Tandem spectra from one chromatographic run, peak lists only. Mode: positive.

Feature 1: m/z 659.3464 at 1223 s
++++ (>50%) | 313.145
+++ (15-50%) | 314.143 191.106
++ (4-15%) | 301.209 257.080 341.134 659.352 314.197 109.102 325.142

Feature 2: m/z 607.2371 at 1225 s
++++ (>50%) | 547.255 542.418 447.184

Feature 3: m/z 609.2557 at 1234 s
++++ (>50%) | 609.264
+++ (15-50%) | 591.260
++ (4-15%) | 592.253
+ (<4%) | 275.204 249.153

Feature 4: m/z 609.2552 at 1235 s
++++ (>50%) | 591.253
+++ (15-50%) | 592.264
++ (4-15%) | 531.227 559.231 550.255 593.263 549.255 275.198 525.875 184.076

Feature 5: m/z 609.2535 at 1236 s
++++ (>50%) | 591.260
+++ (15-50%) | 592.260
++ (4-15%) | 559.243 531.251 532.216 593.246 560.240 550.278 591.553 183.060

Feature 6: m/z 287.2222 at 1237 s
++++ (>50%) | 175.111 161.096
++ (4-15%) | 147.082 135.080 189.129 67.052 176.115 162.102 121.064 121.088

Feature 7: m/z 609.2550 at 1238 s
++++ (>50%) | 591.260
+++ (15-50%) | 592.263
++ (4-15%) | 531.237 559.231 593.264 532.237

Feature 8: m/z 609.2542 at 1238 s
++++ (>50%) | 591.258
+++ (15-50%) | 592.260
++ (4-15%) | 531.240 559.233 593.260

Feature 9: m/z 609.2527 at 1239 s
++++ (>50%) | 591.259
+++ (15-50%) | 592.261
++ (4-15%) | 531.237 559.234 593.266

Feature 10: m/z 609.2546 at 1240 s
++++ (>50%) | 591.258
+++ (15-50%) | 592.264
++ (4-15%) | 531.235 559.232 593.260

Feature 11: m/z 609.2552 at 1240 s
++++ (>50%) | 591.258
+++ (15-50%) | 592.261
++ (4-15%) | 531.231 559.233 532.235

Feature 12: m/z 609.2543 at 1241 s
++++ (>50%) | 591.260
+++ (15-50%) | 592.263
++ (4-15%) | 531.237 559.233

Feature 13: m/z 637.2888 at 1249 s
++++ (>50%) | 581.237
+++ (15-50%) | 582.235
++ (4-15%) | 582.344 583.271 525.194 526.173 393.092 289.152

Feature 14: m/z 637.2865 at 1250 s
++++ (>50%) | 581.246
+++ (15-50%) | 582.249
++ (4-15%) | 525.173 301.284

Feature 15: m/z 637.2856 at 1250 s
++++ (>50%) | 581.240
+++ (15-50%) | 582.234
++ (4-15%) | 525.179 581.398 394.083 526.236 309.140 285.199 441.455

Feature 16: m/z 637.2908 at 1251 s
++++ (>50%) | 581.244 637.300
+++ (15-50%) | 582.250
++ (4-15%) | 525.183 581.380 325.184 175.141 526.199 225.096

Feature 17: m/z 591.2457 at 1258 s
++++ (>50%) | 151.111

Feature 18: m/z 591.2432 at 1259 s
++++ (>50%) | 339.314

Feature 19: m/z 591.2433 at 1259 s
++++ (>50%) | 591.261
+ (<4%) | 590.249 591.592

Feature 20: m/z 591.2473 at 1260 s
++++ (>50%) | 472.964

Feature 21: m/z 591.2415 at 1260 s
++++ (>50%) | 589.232 109.108 487.301

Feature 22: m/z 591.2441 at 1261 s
++++ (>50%) | 440.247 195.151 532.244

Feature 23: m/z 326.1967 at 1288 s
++++ (>50%) | 216.103
+++ (15-50%) | 217.109 218.115

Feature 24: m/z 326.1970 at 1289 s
++++ (>50%) | 216.105
+++ (15-50%) | 217.108 109.104 218.110
++ (4-15%) | 286.097

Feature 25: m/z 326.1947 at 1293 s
++++ (>50%) | 216.100
+++ (15-50%) | 202.086 218.117 217.109 67.054
++ (4-15%) | 188.097 176.074 109.098 218.151

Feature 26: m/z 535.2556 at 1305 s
++++ (>50%) | 508.280

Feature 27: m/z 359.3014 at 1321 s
++++ (>50%) | 71.084 95.085 85.101 97.102
+++ (15-50%) | 109.102 83.087 81.069 123.116 341.299 69.069

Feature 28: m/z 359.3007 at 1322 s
++++ (>50%) | 71.084 85.102 95.086
+++ (15-50%) | 109.102 83.086 81.070 97.101 67.055 123.117
++ (4-15%) | 267.264

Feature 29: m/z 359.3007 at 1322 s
++++ (>50%) | 71.085 95.085 85.101 81.070 109.100
+++ (15-50%) | 83.085 97.101 123.116 69.070 67.055

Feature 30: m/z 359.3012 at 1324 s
++++ (>50%) | 71.085 85.102 95.085 109.101 81.071 83.087
+++ (15-50%) | 97.102 111.119 69.070 123.116

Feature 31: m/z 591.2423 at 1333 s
++++ (>50%) | 259.204 313.286 161.137
+++ (15-50%) | 159.103

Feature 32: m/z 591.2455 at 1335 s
++++ (>50%) | 559.313 313.279 161.104 584.354

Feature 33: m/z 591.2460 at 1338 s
++++ (>50%) | 259.206 275.173
+++ (15-50%) | 496.620

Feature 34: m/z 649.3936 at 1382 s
++++ (>50%) | 331.190 333.201 315.191
+++ (15-50%) | 109.101 303.194 301.212 191.106 207.105 275.199 313.181

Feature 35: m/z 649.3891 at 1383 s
++++ (>50%) | 331.191 109.100
+++ (15-50%) | 333.208 301.213 275.200 191.107 303.199 207.104 315.198 313.183

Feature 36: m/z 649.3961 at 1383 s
++++ (>50%) | 331.190 301.213
+++ (15-50%) | 275.199 333.204 191.106 303.202 313.185 332.195 109.100 207.102

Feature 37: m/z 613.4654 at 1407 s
++++ (>50%) | 335.250 336.256
+++ (15-50%) | 335.303 109.107 333.238 596.478 95.083 595.458 253.121 259.207

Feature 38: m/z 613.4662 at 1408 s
++++ (>50%) | 335.256 337.271 333.248
+++ (15-50%) | 123.113 259.206 595.461 596.466 503.414 133.100 137.128

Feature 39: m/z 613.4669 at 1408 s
++++ (>50%) | 335.255
+++ (15-50%) | 595.542 259.201 338.279 595.471 109.101 149.133 159.119 255.179 233.223

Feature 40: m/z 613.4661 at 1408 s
++++ (>50%) | 337.281 335.265 261.226 109.099 596.464
+++ (15-50%) | 595.471 338.282 299.214 279.242 95.086

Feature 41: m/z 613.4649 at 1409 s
++++ (>50%) | 335.251
+++ (15-50%) | 261.215 595.468 147.113 259.211 81.069 109.099 596.489 596.442 595.537

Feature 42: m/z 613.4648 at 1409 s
++++ (>50%) | 335.259 261.215
+++ (15-50%) | 595.457 337.276 336.275 489.358 149.129 149.099 333.246 175.171

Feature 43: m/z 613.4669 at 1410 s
++++ (>50%) | 335.261 261.217 259.219 595.474 337.288 149.134 109.105 336.258 319.277 95.086

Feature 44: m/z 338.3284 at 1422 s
++++ (>50%) | 97.101 83.085 69.070 114.091 95.085
+++ (15-50%) | 111.118 100.075 71.086 135.116 109.101

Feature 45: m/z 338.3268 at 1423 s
++++ (>50%) | 83.086 69.070 97.102
+++ (15-50%) | 111.116 71.084 95.085 81.069 135.116 100.075 114.091

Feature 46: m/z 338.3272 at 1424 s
++++ (>50%) | 83.085 69.070 97.101
+++ (15-50%) | 71.086 114.092 95.086 100.075 111.117 121.103 81.070

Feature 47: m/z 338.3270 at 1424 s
++++ (>50%) | 83.085 97.101 69.069 71.085
+++ (15-50%) | 95.086 81.070 114.091 100.076 121.102 111.118

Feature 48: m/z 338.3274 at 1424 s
++++ (>50%) | 83.086 97.101 69.069
+++ (15-50%) | 95.086 111.116 121.100 114.092 81.070 109.103 97.065

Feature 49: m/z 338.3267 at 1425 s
++++ (>50%) | 69.070 83.085 97.101 95.084 111.116 100.075
+++ (15-50%) | 114.092 85.101 81.069 71.086

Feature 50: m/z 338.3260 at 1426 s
++++ (>50%) | 83.086 69.070
+++ (15-50%) | 97.102 95.086 114.092 111.116 81.070 135.117 71.086 121.102

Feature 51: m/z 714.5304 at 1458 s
++++ (>50%) | 534.486 696.539 516.482
+++ (15-50%) | 262.256 535.500 697.542 517.484
++ (4-15%) | 518.481 504.471 233.234

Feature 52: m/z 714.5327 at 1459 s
++++ (>50%) | 534.491 696.544 516.477 262.251
+++ (15-50%) | 535.503 697.549 517.481
++ (4-15%) | 504.463 518.481 263.254

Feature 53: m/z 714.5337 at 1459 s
++++ (>50%) | 534.493 516.475 696.539 535.485 262.252
+++ (15-50%) | 697.542 517.482 504.478
++ (4-15%) | 263.254 233.226

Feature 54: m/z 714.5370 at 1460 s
++++ (>50%) | 534.488 696.542 516.476
+++ (15-50%) | 262.251 535.501 697.549 517.477
++ (4-15%) | 504.475 272.259 536.494

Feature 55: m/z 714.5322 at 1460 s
++++ (>50%) | 534.489 516.478 696.531
+++ (15-50%) | 262.252 697.545 535.491
++ (4-15%) | 517.486 518.499 504.477 272.261

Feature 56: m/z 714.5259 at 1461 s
++++ (>50%) | 534.491 696.532 516.470 535.487
+++ (15-50%) | 262.253 517.475 697.538 504.466
++ (4-15%) | 518.484 536.486

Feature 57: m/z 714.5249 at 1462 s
++++ (>50%) | 534.482 696.539 516.481
+++ (15-50%) | 262.258 535.502 697.542 517.488 518.496
++ (4-15%) | 504.472 263.260

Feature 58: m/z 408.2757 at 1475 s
++++ (>50%) | 352.244 268.139

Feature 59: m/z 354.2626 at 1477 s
++++ (>50%) | 243.160
+++ (15-50%) | 242.150 228.134 244.156

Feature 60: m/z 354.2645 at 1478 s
++++ (>50%) | 243.160 228.143

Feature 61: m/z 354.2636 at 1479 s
++++ (>50%) | 243.161
+++ (15-50%) | 244.162 228.137

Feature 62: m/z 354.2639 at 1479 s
++++ (>50%) | 243.162
+++ (15-50%) | 244.158 242.151

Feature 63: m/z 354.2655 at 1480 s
++++ (>50%) | 243.161
+++ (15-50%) | 229.166 244.160

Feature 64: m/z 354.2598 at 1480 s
++++ (>50%) | 243.168 244.168
+++ (15-50%) | 119.089 215.127 228.131

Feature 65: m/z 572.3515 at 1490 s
++++ (>50%) | 198.145

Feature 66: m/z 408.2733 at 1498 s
++++ (>50%) | 352.231
+++ (15-50%) | 353.237 254.135 352.378 189.099

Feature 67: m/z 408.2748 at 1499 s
++++ (>50%) | 352.229 339.212
+++ (15-50%) | 353.235 230.114 339.285

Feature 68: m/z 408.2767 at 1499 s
++++ (>50%) | 352.235 339.220
+++ (15-50%) | 353.274 341.206 353.229 254.115

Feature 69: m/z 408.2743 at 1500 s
++++ (>50%) | 352.224 339.216
+++ (15-50%) | 353.234 338.213 254.115 229.114 340.227
++ (4-15%) | 230.205 109.101 189.091

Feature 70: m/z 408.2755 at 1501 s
++++ (>50%) | 352.230 339.216
+++ (15-50%) | 229.114 353.231 338.231 255.122 254.110 340.236

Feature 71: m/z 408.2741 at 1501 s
++++ (>50%) | 352.227
+++ (15-50%) | 339.216 353.232 339.302 254.120 340.223
++ (4-15%) | 229.113

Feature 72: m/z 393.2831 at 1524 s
++++ (>50%) | 376.258
+++ (15-50%) | 377.260
++ (4-15%) | 378.268
+ (<4%) | 376.387 302.201

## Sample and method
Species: Myoporum insulare
Acquired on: micrOTOF-Q II
Setting: widespread
Phylogenetic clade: ag
Material: leaf extract
Dataset: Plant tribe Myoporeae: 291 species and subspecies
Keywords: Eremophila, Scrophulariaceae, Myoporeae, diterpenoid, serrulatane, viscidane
